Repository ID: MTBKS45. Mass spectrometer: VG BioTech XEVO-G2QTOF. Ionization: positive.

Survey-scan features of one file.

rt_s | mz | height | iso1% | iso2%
615 | 260.193 | 3.9e2 | - | -
615 | 298.075 | 3.8e2 | - | -
615 | 182.990 | 3.2e2 | - | -
616 | 154.966 | 4.8e2 | - | -
617 | 149.989 | 2.8e2 | - | -
617 | 141.985 | 3.7e2 | - | -
617 | 112.519 | 5.5e2 | - | -
617 | 195.993 | 4.6e2 | - | -
618 | 171.149 | 3.6e2 | - | -
619 | 205.196 | 3.6e2 | - | -
619 | 110.522 | 4.2e2 | - | -
619 | 100.510 | 3.8e2 | - | -
620 | 205.195 | 3.7e2 | - | -
620 | 158.962 | 6.2e2 | - | -
620 | 186.957 | 4.2e2 | - | -
620 | 126.969 | 4.2e2 | - | -
620 | 143.957 | 2.8e2 | - | -
621 | 130.050 | 3.0e2 | - | -
621 | 126.974 | 2.7e2 | - | -
622 | 141.982 | 3.9e2 | - | -
622 | 154.969 | 4.8e2 | - | -
622 | 112.517 | 4.0e2 | - | -
622 | 317.120 | 4.2e2 | - | -
622 | 140.995 | 4.3e2 | - | -
623 | 154.967 | 3.4e2 | - | -
623 | 276.053 | 3.3e2 | - | -
623 | 301.145 | 3.2e2 | 13 | -
623 | 131.534 | 3.4e2 | - | -
623 | 143.961 | 4.2e2 | - | -
623 | 141.983 | 3.0e2 | - | -
623 | 285.172 | 3.0e2 | - | -
623 | 141.962 | 2.7e2 | - | -
624 | 111.525 | 3.0e2 | - | -
624 | 186.956 | 3.0e2 | - | -
624 | 100.511 | 2.9e2 | - | -
624 | 141.959 | 2.8e2 | - | -
625 | 301.147 | 3.3e2 | - | -
625 | 186.989 | 2.8e2 | - | -
625 | 126.972 | 3.0e2 | - | -
625 | 301.142 | 5.6e2 | - | -
625 | 154.993 | 3.1e2 | - | -
625 | 276.058 | 3.7e2 | - | -
626 | 149.989 | 4.1e2 | - | -
626 | 150.027 | 3.9e2 | - | -
626 | 186.957 | 4.4e2 | - | -
626 | 285.170 | 3.1e2 | - | -
627 | 131.534 | 4.2e2 | - | -
627 | 205.089 | 4.0e2 | - | -
627 | 195.994 | 6.4e2 | - | -
627 | 171.148 | 2.7e2 | - | -
627 | 171.152 | 2.6e2 | - | -
628 | 279.166 | 4.1e2 | - | -
628 | 156.990 | 3.0e2 | - | -
628 | 143.958 | 2.9e2 | - | -
629 | 141.960 | 2.7e2 | - | -
629 | 140.999 | 3.7e2 | - | -
629 | 158.962 | 6.0e2 | - | -
629 | 110.522 | 3.2e2 | - | -
629 | 141.984 | 3.4e2 | - | -
630 | 149.988 | 3.7e2 | - | -
630 | 178.991 | 2.8e2 | - | -
630 | 156.990 | 2.7e2 | - | -
630 | 186.986 | 5.3e2 | - | -
630 | 143.958 | 2.7e2 | - | -
630 | 182.986 | 4.8e2 | - | -
630 | 140.993 | 4.3e2 | - | -
630 | 141.958 | 4.1e2 | - | -
631 | 186.957 | 3.3e2 | - | -
631 | 110.520 | 3.0e2 | - | -
631 | 182.987 | 4.9e2 | - | -
632 | 149.987 | 3.1e2 | - | -
632 | 108.021 | 2.9e2 | - | -
632 | 149.990 | 3.7e2 | - | -
632 | 100.510 | 2.8e2 | - | -
632 | 144.985 | 2.9e2 | - | -
633 | 143.961 | 3.1e2 | - | -
633 | 154.967 | 5.0e2 | - | -
633 | 110.522 | 3.1e2 | - | -
633 | 126.970 | 3.1e2 | - | -
633 | 154.993 | 3.1e2 | - | -
633 | 284.908 | 3.1e2 | - | -
633 | 178.993 | 3.3e2 | - | -
633 | 126.973 | 4.6e2 | - | -
633 | 141.963 | 2.7e2 | - | -
634 | 131.532 | 4.8e2 | - | -
634 | 178.988 | 3.5e2 | - | -
634 | 143.961 | 3.2e2 | - | -
634 | 149.987 | 3.0e2 | - | -
634 | 100.510 | 2.8e2 | - | -
634 | 149.990 | 2.8e2 | - | -
635 | 156.991 | 3.1e2 | - | -
635 | 126.971 | 4.3e2 | - | -
635 | 158.959 | 3.4e2 | - | -
635 | 131.535 | 4.0e2 | - | -
636 | 224.990 | 3.3e2 | - | -
636 | 178.991 | 3.4e2 | - | -
636 | 140.996 | 4.2e2 | - | -
636 | 149.992 | 3.2e2 | - | -
636 | 158.962 | 4.5e2 | - | -
637 | 143.961 | 3.2e2 | - | -
637 | 182.984 | 5.4e2 | - | -
637 | 149.988 | 3.6e2 | - | -
637 | 178.989 | 3.5e2 | - | -
638 | 158.960 | 4.6e2 | - | -
638 | 115.964 | 2.9e2 | - | -
638 | 201.977 | 2.7e2 | - | -
638 | 171.151 | 2.8e2 | - | -
638 | 140.992 | 3.0e2 | - | -
638 | 186.956 | 2.9e2 | - | -
638 | 143.959 | 3.1e2 | - | -
638 | 149.989 | 3.0e2 | - | -
639 | 141.983 | 5.0e2 | - | -
639 | 182.991 | 2.9e2 | - | -
639 | 140.996 | 5.2e2 | - | -
639 | 141.958 | 3.1e2 | - | -
639 | 186.962 | 2.7e2 | - | -
639 | 100.509 | 3.6e2 | - | -
639 | 110.522 | 3.4e2 | - | -
639 | 109.523 | 3.5e2 | - | -
639 | 140.999 | 3.2e2 | - | -
639 | 178.994 | 2.9e2 | - | -
639 | 137.964 | 3.1e2 | - | -
639 | 284.912 | 3.4e2 | - | -
640 | 141.982 | 3.1e2 | - | -
640 | 224.992 | 2.9e2 | - | -
640 | 141.985 | 4.8e2 | - | -
640 | 156.991 | 3.3e2 | - | -
640 | 183.966 | 2.7e2 | - | -
641 | 182.986 | 4.4e2 | - | -
642 | 126.971 | 2.8e2 | - | -
642 | 201.979 | 3.0e2 | - | -
642 | 224.989 | 3.0e2 | - | -
642 | 143.961 | 2.6e2 | - | -
643 | 156.992 | 2.8e2 | - | -
643 | 186.981 | 4.0e2 | - | -
643 | 110.522 | 2.9e2 | - | -
643 | 149.024 | 3.5e2 | - | -
645 | 154.990 | 3.5e2 | - | -
645 | 149.023 | 3.6e2 | - | -
645 | 110.523 | 2.9e2 | - | -
645 | 131.533 | 3.6e2 | - | -
646 | 284.911 | 2.9e2 | - | -
646 | 279.096 | 2.8e2 | - | -
647 | 126.974 | 2.7e2 | - | -
647 | 112.522 | 3.1e2 | - | -
647 | 149.989 | 3.3e2 | - | -
647 | 195.995 | 3.5e2 | - | -
647 | 158.962 | 4.4e2 | 20 | -
647 | 111.524 | 5.3e2 | - | -
648 | 171.150 | 3.7e2 | - | -
648 | 182.964 | 5.9e2 | - | -
648 | 139.988 | 5.3e2 | - | -
648 | 140.998 | 2.8e2 | - | -
649 | 141.983 | 2.9e2 | - | -
649 | 223.989 | 6.1e2 | - | -
649 | 112.519 | 4.5e2 | - | -
649 | 171.148 | 5.0e2 | - | -
649 | 149.028 | 4.0e2 | - | -
650 | 149.024 | 5.3e2 | - | -
650 | 279.092 | 3.4e2 | - | -
651 | 184.989 | 5.8e2 | - | -
651 | 182.987 | 2.7e2 | - | -
651 | 353.270 | 4.8e2 | - | -
651 | 170.097 | 2.7e2 | - | -
652 | 368.424 | 3.2e2 | - | -
652 | 187.129 | 3.3e2 | - | -
652 | 414.435 | 3.2e2 | - | -
652 | 550.432 | 4.7e2 | - | -
652 | 174.127 | 2.7e2 | - | -
653 | 353.275 | 3.2e2 | - | -
653 | 144.984 | 3.8e2 | - | -
653 | 391.280 | 2.8e2 | - | -
653 | 502.378 | 2.8e2 | - | -
653 | 182.962 | 5.1e2 | - | -
653 | 622.481 | 4.5e2 | - | -
653 | 282.279 | 4.6e2 | - | -
654 | 571.598 | 3.8e2 | - | -
654 | 223.990 | 6.4e2 | - | -
654 | 284.914 | 4.4e2 | - | -
654 | 131.534 | 2.9e2 | - | -
654 | 279.161 | 4.4e2 | - | -
654 | 200.170 | 3.3e2 | - | -
654 | 361.221 | 3.2e2 | - | -
654 | 171.137 | 3.1e2 | - | -
654 | 279.157 | 3.7e2 | - | -
654 | 139.988 | 2.9e2 | - | -
654 | 182.986 | 3.8e2 | - | -
655 | 502.369 | 3.6e2 | - | -
655 | 219.177 | 3.4e2 | - | -
655 | 184.984 | 3.2e2 | - | -
655 | 640.276 | 3.2e2 | - | -
655 | 273.096 | 3.0e2 | - | -
655 | 170.104 | 2.7e2 | - | -
655 | 377.324 | 3.8e2 | - | -
655 | 421.352 | 2.8e2 | - | -
655 | 187.128 | 6.0e2 | - | -
655 | 279.160 | 5.6e2 | - | -
655 | 546.400 | 4.5e2 | 25 | -
655 | 136.020 | 3.8e2 | - | -
656 | 205.088 | 4.8e2 | - | -
